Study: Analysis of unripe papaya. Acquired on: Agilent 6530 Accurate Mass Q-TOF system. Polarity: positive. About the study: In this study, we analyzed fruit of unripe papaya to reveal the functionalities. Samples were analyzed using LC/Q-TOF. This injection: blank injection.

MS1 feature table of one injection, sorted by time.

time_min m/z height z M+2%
2.57 100.937 2.4e3 - -
2.57 184.985 1.2e3 - -
2.58 126.966 1.7e3 - -
2.58 249.994 1.6e3 - -
2.58 132.001 1.4e3 - -
2.58 147.980 1.3e3 - -
2.59 203.971 1.3e3 - -
2.59 283.262 1.2e3 - -
2.59 98.011 2.0e3 - -
2.60 121.139 1.7e3 - -
2.60 156.971 2.1e3 - -
2.61 98.968 1.8e3 - -
2.61 154.967 2.3e3 - -
2.61 154.998 1.6e3 - -
2.62 124.962 1.7e3 - -
2.62 125.966 1.6e3 - -
2.62 184.985 1.3e3 - -
2.62 203.976 1.2e3 - -
2.62 159.970 2.1e3 - -
2.64 129.969 1.9e3 - -
2.64 159.065 1.4e3 - -
2.66 131.929 1.6e3 - -
2.66 154.999 1.6e3 - -
2.67 115.931 1.4e3 - -
2.68 184.984 1.4e3 - -
2.69 131.932 2.0e3 - -
2.69 130.006 1.5e3 - -
2.70 125.968 1.4e3 - -
2.70 191.957 1.3e3 - -
2.71 95.973 1.2e3 - -
2.71 142.053 1.8e3 - -
2.72 201.006 1.4e3 - -
2.73 98.973 1.7e3 - -
2.73 959.964 2.0e3 - -
2.73 125.965 1.5e3 - -
2.74 249.995 2.2e3 - -
2.75 116.978 2.3e3 - -
2.76 203.975 1.3e3 - -
2.77 98.970 1.8e3 - -
2.77 189.986 1.5e3 - -
2.78 121.139 1.6e3 - -
2.79 139.969 2.0e3 - -
2.79 143.033 1.3e3 - -
2.79 147.023 1.3e3 - -
2.80 130.004 1.4e3 - -
2.80 159.060 1.3e3 - -
2.81 143.960 1.9e3 - -
2.82 189.990 1.8e3 - -
2.83 125.965 1.3e3 - -
2.84 154.999 1.5e3 - -
2.85 159.063 1.3e3 - -
2.85 283.261 1.2e3 - -
2.86 156.972 2.0e3 - -
2.86 124.964 1.4e3 - -
2.86 139.965 2.4e3 - -
2.87 189.986 1.6e3 - -
2.88 156.970 2.2e3 - -
2.88 176.025 1.6e3 - -
2.89 137.964 1.8e3 - -
2.90 124.961 1.3e3 - -
2.91 130.005 1.3e3 - -
2.93 100.935 2.0e3 - -
2.93 139.051 1.3e3 - -
2.93 143.035 1.2e3 - -
2.95 175.017 1.9e3 - -
2.95 139.967 2.3e3 - -
2.95 176.027 1.8e3 - -
2.95 149.041 1.3e3 - -
2.96 159.970 1.5e3 - -
3.01 159.968 2.1e3 - -
3.01 204.984 1.3e3 - -
3.03 142.052 1.4e3 - -
3.03 156.971 1.8e3 - -
3.05 191.955 1.9e3 - -
3.05 176.025 1.7e3 - -
3.05 130.926 1.4e3 - -
3.08 283.262 1.2e3 - -
3.08 143.962 1.4e3 - -
3.10 129.969 1.7e3 - -
3.10 189.975 1.3e3 - -
3.11 131.931 2.1e3 - -
3.11 142.053 1.3e3 - -
3.11 98.967 1.5e3 - -
3.13 103.956 1.3e3 - -
3.14 172.972 2.0e3 - -
3.16 100.935 1.7e3 - -
3.17 156.970 1.9e3 - -
3.18 176.028 2.1e3 - -
3.20 189.982 1.4e3 - -
3.20 172.972 2.2e3 - -
3.21 126.966 1.4e3 - -
3.22 694.140 1.2e3 - -
3.23 98.011 1.5e3 - -
3.23 116.980 1.6e3 - -
3.23 130.926 1.4e3 - -
3.23 149.043 1.3e3 - -
3.24 142.054 1.3e3 - -
3.25 191.956 1.6e3 - -
3.27 694.141 1.4e3 - -
3.27 154.968 1.6e3 - -
3.27 172.975 2.2e3 - -
3.28 143.033 1.3e3 - -
3.28 156.970 1.5e3 - -
3.31 142.963 2.5e3 - -
3.31 100.934 1.8e3 - -
3.32 186.962 2.3e3 - -
3.32 129.970 1.7e3 - -
3.32 154.999 1.4e3 - -
3.33 98.974 1.4e3 - -
3.33 175.017 1.8e3 - -
3.33 130.926 1.4e3 - -
3.33 133.067 1.2e3 - -
3.34 115.934 1.3e3 - -
3.35 116.982 1.7e3 - -
3.35 142.963 2.4e3 - -
3.35 100.936 1.6e3 - -
3.36 59.050 1.2e3 - -
3.37 149.045 1.3e3 - -
3.38 143.960 1.7e3 - -
3.40 159.968 1.7e3 - -
3.41 124.963 1.8e3 - -
3.42 172.975 2.4e3 - -
3.43 112.959 2.2e3 - -
3.43 116.982 1.9e3 - -
3.43 109.944 1.9e3 - -
3.44 176.027 1.9e3 - -
3.46 156.969 1.7e3 - -
3.47 191.954 1.9e3 - -
3.47 176.024 1.7e3 - -
3.47 186.959 2.4e3 - -
3.50 100.933 1.8e3 - -
3.50 100.937 1.8e3 - -
3.51 126.967 1.6e3 - -
3.51 156.973 1.3e3 - -
3.52 154.967 1.5e3 - -
3.52 133.068 1.3e3 - -
3.53 149.044 1.6e3 - -
3.53 109.946 1.3e3 - -
3.53 130.006 1.4e3 - -
3.54 139.966 2.1e3 - -
3.54 131.931 1.7e3 - -
3.54 71.930 1.2e3 - -
3.55 191.956 1.6e3 - -
3.56 186.962 2.0e3 - -
3.57 172.974 2.4e3 - -
3.57 156.968 1.5e3 - -
3.59 176.027 1.9e3 - -
3.60 143.960 1.4e3 - -
3.61 694.140 1.3e3 - -
3.61 408.308 1.2e3 - -
3.61 186.958 2.0e3 - -
3.61 98.973 1.2e3 - -
3.62 172.973 2.2e3 - -
3.62 121.139 1.8e3 - -
3.65 116.978 2.0e3 - -
3.66 191.955 1.4e3 - -
3.66 103.956 1.2e3 - -
3.66 186.959 2.4e3 - -
3.66 109.945 1.6e3 - -
3.67 154.999 1.4e3 - -
3.67 133.068 1.3e3 - -
3.68 369.348 1.2e3 - -
3.69 126.967 1.5e3 - -
3.73 99.928 1.3e3 - -
3.74 139.965 2.3e3 - -
3.76 959.964 1.9e3 - -
3.77 172.974 2.2e3 - -
3.77 130.005 1.3e3 - -
3.77 98.971 1.2e3 - -
3.79 189.982 1.2e3 - -
3.80 172.976 2.2e3 - -
3.80 176.025 1.6e3 - -
3.80 129.967 1.2e3 - -
3.80 121.139 1.8e3 - -
3.81 249.998 1.7e3 - -
3.81 100.935 1.9e3 - -
3.81 143.962 1.4e3 - -
3.82 133.067 1.3e3 - -
3.82 156.970 1.8e3 - -
3.83 159.965 1.7e3 - -
3.83 191.954 1.5e3 - -
3.83 201.005 1.2e3 - -
3.85 109.943 1.5e3 - -
3.85 126.967 1.4e3 - -
3.85 130.008 1.2e3 - -
3.86 149.046 1.4e3 - -
3.86 176.028 1.8e3 - -
3.86 100.937 1.5e3 - -
3.87 129.970 1.5e3 - -
3.87 159.970 1.7e3 - -
3.87 143.961 1.6e3 - -
3.87 142.053 1.4e3 - -
3.87 193.045 1.2e3 - -
3.88 98.972 1.2e3 - -
3.89 109.945 1.8e3 - -
3.89 175.017 1.8e3 - -
3.90 201.007 1.3e3 - -
3.91 131.931 1.8e3 - -
3.91 249.995 2.1e3 - -
3.92 99.928 1.7e3 - -
